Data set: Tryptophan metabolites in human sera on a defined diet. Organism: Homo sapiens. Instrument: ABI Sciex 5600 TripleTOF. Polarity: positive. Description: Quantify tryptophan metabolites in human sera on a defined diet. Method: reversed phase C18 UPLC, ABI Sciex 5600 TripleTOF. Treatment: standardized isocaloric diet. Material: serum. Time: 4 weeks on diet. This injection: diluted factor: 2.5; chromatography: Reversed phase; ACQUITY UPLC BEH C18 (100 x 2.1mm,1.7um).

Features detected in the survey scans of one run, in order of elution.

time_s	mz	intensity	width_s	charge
964	313.183	2.2e2	23	-
964	459.366	1.9e2	25	-
964	295.185	1.4e2	55	-
964	270.272	1.1e2	16	-
966	300.180	2.2e2	94	-
966	380.295	2.1e2	41	-
966	382.346	1.8e2	9	-
966	239.115	1.8e2	126	-
966	357.188	1.7e2	37	-
966	278.242	1.7e2	69	-
966	357.293	1.5e2	18	-
966	221.177	1.4e2	23	-
966	284.328	1.0e2	21	-
968	342.321	6.1e2	44	-
968	80.055	5.2e2	87	-
968	98.969	4.5e2	16	-
968	195.122	4.0e2	51	-
968	385.353	3.6e2	39	-
968	429.304	3.3e2	34	-
968	173.096	3.3e2	83	-
968	136.125	2.4e2	37	-
968	332.331	2.3e2	21	-
968	479.427	2.2e2	11	-
968	194.137	2.2e2	46	-
968	371.811	1.9e2	48	-
968	172.151	1.9e2	9	-
968	126.972	1.8e2	44	-
968	136.075	1.6e2	62	-
968	249.212	1.5e2	21	-
968	100.965	1.4e2	18	-
968	356.837	1.4e2	60	-
968	222.173	1.1e2	21	-
968	306.196	1.1e2	28	-
968	84.966	1.0e2	30	-
968	115.974	8.7e1	18	-
971	475.438	2.0e2	25	-
971	301.177	1.9e2	32	-
971	295.260	1.8e2	21	-
971	229.168	1.5e2	39	-
971	350.298	1.4e2	16	-
971	333.322	1.4e2	12	-
971	155.122	1.4e2	97	-
971	309.369	1.4e2	14	-
971	234.118	1.1e2	25	-
971	271.146	1.0e2	14	-
971	188.073	9.7e1	23	-
971	123.093	9.2e1	25	-
973	242.239	1.1e3	9	-
973	379.329	1.0e3	14	-
973	240.223	1.0e3	9	-
973	264.224	5.0e2	7	-
973	401.314	3.3e2	23	-
973	293.317	2.7e2	21	-
973	453.372	2.6e2	25	-
973	395.380	1.9e2	37	-
973	475.364	1.7e2	18	-
973	193.142	1.7e2	18	-
973	371.146	1.6e2	67	-
973	143.973	1.2e2	80	-
973	417.386	1.1e2	14	-
973	400.814	9.4e1	25	-
973	327.239	9.3e1	16	-
975	211.192	1.3e3	9	-
975	193.178	1.1e3	9	-
975	198.206	9.7e2	9	-
975	175.166	6.6e2	11	-
975	354.296	6.1e2	9	-
975	163.164	5.0e2	9	-
975	443.388	3.2e2	18	-
975	349.225	2.6e2	41	-
975	210.208	1.6e2	18	-
975	471.398	1.4e2	18	-
975	327.116	1.4e2	16	-
975	311.218	1.3e2	21	-
975	459.310	1.3e2	11	-
975	242.311	1.3e2	62	-
975	375.291	1.1e2	21	-
975	296.296	9.1e1	16	-
978	485.379	2.3e2	21	-
978	468.353	1.9e2	14	-
980	371.208	1.9e2	51	-
982	214.203	9.2e2	11	-
982	236.190	8.6e2	14	-
982	212.188	6.7e2	14	-
982	465.414	5.7e2	21	-
982	285.253	5.5e2	11	-
982	411.376	3.9e2	18	-
982	285.307	3.2e2	18	-
982	384.376	2.6e2	11	-
982	342.244	2.4e2	37	-
982	385.226	1.8e2	53	-
982	393.806	1.7e2	28	2
982	345.280	1.7e2	21	-
982	475.398	1.5e2	9	-
982	417.354	1.5e2	11	-
982	257.275	1.5e2	44	-
982	279.123	1.2e2	34	-
982	235.231	1.0e2	9	-
982	187.079	9.5e1	12	-
982	296.218	9.2e1	16	-
984	247.270	9.0e2	18	1
984	313.273	5.4e2	9	-
984	431.332	4.7e2	11	-
984	333.317	4.7e2	9	-
984	373.289	4.3e2	21	-
984	429.377	3.8e2	28	-
984	239.263	3.6e2	25	-
984	339.223	3.0e2	16	-
984	488.405	2.6e2	14	-
984	335.259	2.3e2	34	-
984	171.156	2.0e2	23	-
984	157.137	1.9e2	23	-
984	478.393	1.8e2	25	-
984	406.839	1.7e2	9	-
984	298.344	1.5e2	14	-
984	407.336	1.5e2	28	-
984	241.243	1.5e2	11	-
984	273.197	1.5e2	25	-
984	421.413	1.4e2	21	-
984	356.308	1.0e2	16	-
987	475.446	1.4e3	9	-
987	415.330	1.2e3	14	1
987	377.311	1.1e3	14	-
987	364.301	6.5e2	25	2
987	375.334	6.5e2	9	-
987	409.319	4.5e2	14	2
987	463.442	3.2e2	14	-
987	213.207	2.6e2	34	-
987	374.288	1.8e2	25	-
987	399.310	1.5e2	25	-
987	393.254	1.5e2	25	-
987	275.195	1.5e2	57	-
987	421.384	1.5e2	18	-
987	410.813	8.0e1	18	-
989	488.543	1.1e3	16	1
989	396.299	1.1e3	9	1
989	170.171	9.2e2	9	-
989	147.131	8.4e2	9	-
989	306.312	6.4e2	9	-
989	322.313	6.2e2	12	-
989	305.192	5.9e2	71	-
989	250.281	5.5e2	16	1
989	324.329	5.2e2	16	-
989	356.335	4.7e2	87	-
989	430.367	4.7e2	18	-
989	121.112	4.2e2	9	-
989	448.317	3.4e2	7	-
989	256.258	3.4e2	14	-
989	308.284	2.6e2	37	-
989	185.172	2.1e2	23	-
989	329.228	2.1e2	14	-
989	365.182	2.0e2	18	-
989	294.269	1.9e2	18	-
989	363.326	1.8e2	21	-
989	321.247	1.7e2	23	-
989	167.160	1.6e2	11	-
989	137.109	1.2e2	12	-
989	129.102	8.6e1	18	-
991	240.222	7.8e2	7	-
991	387.300	6.1e2	21	2
991	153.141	5.5e2	11	-
991	264.223	5.1e2	9	-
991	55.045	4.5e2	44	-
991	95.093	3.9e2	21	-
991	81.076	3.2e2	12	-
991	268.294	3.0e2	9	-
991	91.061	3.0e2	14	-
991	365.285	2.5e2	25	-
991	69.998	1.9e2	87	-
991	133.113	1.5e2	14	-
994	264.298	5.6e2	32	-
994	326.342	3.3e2	12	-
994	338.316	2.7e2	37	2
994	327.239	2.7e2	16	-
994	431.368	2.2e2	11	-
994	496.398	2.1e2	55	-
994	185.096	2.1e2	46	-
994	293.243	1.0e2	16	-
996	211.192	1.3e3	9	-
996	193.179	9.5e2	7	-
996	163.164	4.2e2	9	-
996	436.329	4.0e2	18	-
996	311.293	3.9e2	16	-
996	181.177	3.7e2	14	-
996	137.145	3.3e2	18	-
996	328.273	3.0e2	28	-
996	407.365	2.1e2	18	-
996	373.314	1.4e2	18	-
996	151.126	1.3e2	64	-
996	313.311	1.2e2	46	-
996	177.182	1.2e2	28	-
996	97.109	1.2e2	16	-
996	367.218	9.3e1	30	-
998	323.234	7.8e2	12	-
998	243.239	6.4e2	16	-
998	482.464	5.9e2	16	1
998	123.128	4.5e2	16	-
998	109.111	3.9e2	16	-
998	377.371	3.4e2	14	-
998	485.442	2.4e2	7	-
998	452.438	1.9e2	25	-
998	479.394	1.8e2	34	-
998	471.368	1.6e2	21	-
998	483.422	1.6e2	21	-
998	206.173	1.6e2	11	-
998	369.818	1.3e2	16	-
998	111.126	1.2e2	18	-
998	447.363	1.2e2	28	-
998	323.185	1.1e2	18	-
998	167.124	9.6e1	14	-
1001	469.446	1.0e3	14	1
1001	361.342	6.3e2	28	2
1001	405.420	5.7e2	25	1
1001	472.510	3.5e2	14	-
1001	186.168	3.3e2	16	-
1001	386.795	3.1e2	14	-
1001	492.431	2.1e2	18	-
1001	313.182	2.0e2	9	-
1001	370.320	1.4e2	25	-
1001	376.335	1.4e2	32	-
1001	415.408	1.3e2	14	-
1001	448.402	1.2e2	14	-
1001	355.150	7.9e1	18	-
1003	257.204	1.3e3	9	-
1003	427.297	9.5e2	9	1
1003	227.225	8.6e2	18	-
1003	499.389	8.4e2	16	-
1003	236.263	7.8e2	21	1
1003	321.317	6.6e2	18	-
1003	366.280	6.2e2	23	2
1003	321.353	5.2e2	21	-
1003	360.366	3.9e2	21	-
1003	438.433	3.5e2	14	1
1003	365.277	3.4e2	11	-
1003	482.374	3.1e2	9	-
1003	433.384	3.0e2	9	-
1003	450.420	2.3e2	44	-
1003	282.283	2.3e2	67	-
1003	432.015	2.3e2	14	-
1003	477.451	2.1e2	16	-
1003	283.208	2.1e2	28	-
1003	356.285	2.1e2	14	-
1003	364.779	1.5e2	14	-
1003	333.321	1.4e2	14	-
1003	251.227	1.4e2	23	-
1003	295.261	1.3e2	14	-
1005	336.366	1.1e3	11	1
1005	383.376	1.1e3	7	-
1005	236.189	1.0e3	11	-
1005	212.188	5.6e2	9	-
1005	197.174	4.9e2	23	-
1005	421.406	4.3e2	11	-
1005	430.019	4.1e2	11	-
1005	367.279	3.2e2	23	2
1005	310.076	2.9e2	11	-
1005	463.399	2.6e2	23	-
1005	288.067	2.0e2	9	-
1005	262.282	1.9e2	28	-
1005	161.148	1.7e2	21	-
1005	177.146	1.5e2	9	-
1005	271.295	1.3e2	30	-
1005	213.135	1.0e2	30	-
1007	425.413	6.7e2	9	-
1007	389.387	1.2e2	9	-
1007	393.419	1.0e2	25	-
1010	259.218	2.7e2	16	-
1012	192.156	1.3e3	9	-
1012	340.325	8.5e2	14	-
1012	358.341	3.1e2	9	-
1014	221.177	2.0e2	44	-
1017	229.241	1.4e3	7	-
1017	165.144	1.3e3	12	-
1017	163.128	1.2e3	12	-
1017	135.129	1.2e3	9	-
1017	170.171	1.1e3	9	-
1017	181.140	9.1e2	18	-
1017	153.142	8.3e2	12	-
1017	147.130	8.0e2	12	-
1017	371.362	5.1e2	32	1
1017	367.233	4.7e2	7	-
1017	355.832	3.4e2	21	-
1017	85.071	3.1e2	9	-
1017	207.196	2.9e2	14	-
1017	369.231	2.4e2	41	-
1017	130.062	1.8e2	92	-
1017	178.139	1.7e2	25	-
1017	241.206	1.0e2	14	-
1017	264.270	6.5e1	14	-
1019	124.098	7.2e2	39	-
1019	136.126	3.0e2	16	-
1019	344.307	2.2e2	16	-
1019	315.289	1.9e2	14	-
1019	164.160	1.8e2	103	-
1019	115.103	1.7e2	39	-
1019	199.116	1.7e2	67	-
1019	115.973	1.3e2	44	-
1019	187.080	1.1e2	18	-
1021	108.090	5.7e2	28	-
1021	52.021	5.6e2	18	-
1021	150.142	2.8e2	46	-
1021	325.308	1.8e2	28	-
1021	90.514	1.8e2	25	-
1021	371.209	9.7e1	30	-
1024	340.398	8.1e2	23	-
1024	352.362	3.7e2	9	-
1024	481.315	2.0e2	25	-
1024	384.343	1.5e2	30	-
1024	295.261	1.0e2	14	-
1026	367.379	9.3e2	14	1
1026	429.373	8.7e2	9	1
1026	186.169	5.7e2	9	-
1026	208.154	4.7e2	11	-
1026	223.194	3.6e2	11	-
1026	169.139	3.3e2	16	-
1026	374.349	3.1e2	18	-
1026	395.371	2.7e2	11	-
1026	373.317	1.8e2	34	-
1026	393.258	1.7e2	23	-
1026	227.225	1.5e2	21	-
1026	185.134	1.5e2	18	-
1026	410.308	1.4e2	23	-
1026	331.300	1.4e2	18	-
1028	352.258	1.0e3	11	-
1028	167.051	1.0e3	18	-
1028	280.296	5.3e2	18	-
1028	482.368	3.9e2	11	-
1028	358.177	3.1e2	21	-
1028	355.261	2.1e2	14	-
1028	334.150	1.8e2	18	-
1028	225.209	1.7e2	21	-
1028	283.210	1.7e2	14	-
1028	193.178	1.6e2	37	-
1028	371.147	1.6e2	18	-
1028	221.213	1.5e2	14	-
1028	273.198	1.5e2	23	-
1028	376.238	1.5e2	9	-
1028	234.119	1.3e2	18	-
1028	331.248	1.2e2	23	-
1028	293.244	1.2e2	18	-
1028	305.284	1.2e2	14	-
1028	417.421	1.1e2	18	-
1028	153.106	1.0e2	28	-
1028	125.144	1.0e2	16	-
1028	215.149	9.8e1	28	-
1028	309.242	9.4e1	16	-
1030	429.293	1.2e3	21	1
1030	351.293	6.9e2	11	-
1030	332.154	3.6e2	18	-
1030	273.289	2.5e2	18	-
1030	365.241	2.3e2	21	-
1030	253.244	1.9e2	21	-
1030	401.352	1.7e2	28	-
1030	213.208	1.7e2	21	-
1030	497.480	1.5e2	9	-
1030	452.436	1.5e2	41	-
1030	211.192	1.5e2	28	-
1030	235.231	1.2e2	30	-
1030	337.205	1.2e2	18	-
1030	342.196	1.1e2	11	-
1030	185.173	1.1e2	16	-
1030	431.443	1.0e2	21	-
1030	417.383	9.5e1	16	-
1030	417.294	9.1e1	23	-
1030	274.293	8.9e1	11	-
1030	337.313	8.2e1	18	-
1033	317.143	3.8e2	21	1
1033	465.412	2.5e2	23	-
1033	353.285	2.5e2	14	-
1033	478.384	2.1e2	16	-
1033	398.812	1.9e2	37	-
1033	341.345	1.7e2	37	-
1033	239.227	1.7e2	16	-
1033	384.373	1.6e2	18	-
1033	358.350	1.6e2	23	-
1033	390.092	1.6e2	14	-
1033	363.226	1.5e2	23	-
1033	218.134	1.4e2	23	-
1033	351.224	1.3e2	18	-
1033	271.145	1.1e2	16	-
1033	418.425	1.1e2	18	-
1033	242.311	9.9e1	9	-
1035	375.335	8.1e2	9	1
1035	357.190	3.6e2	69	-
1035	313.311	2.9e2	18	-
1035	313.179	2.3e2	21	-
1035	126.972	2.0e2	39	-
1035	251.226	2.0e2	18	-
1035	333.318	1.5e2	21	-
1035	297.279	1.5e2	21	-
1035	385.227	1.3e2	23	-
1035	365.178	1.3e2	18	-
1035	84.966	1.2e2	44	-
1035	121.039	1.1e2	28	-
1037	395.364	3.4e2	11	-
1037	463.343	2.5e2	23	-
1037	300.180	2.1e2	46	-
1037	279.126	1.8e2	87	-
1037	365.361	1.6e2	30	-
1037	240.222	1.1e2	14	-
1037	321.280	1.0e2	23	-
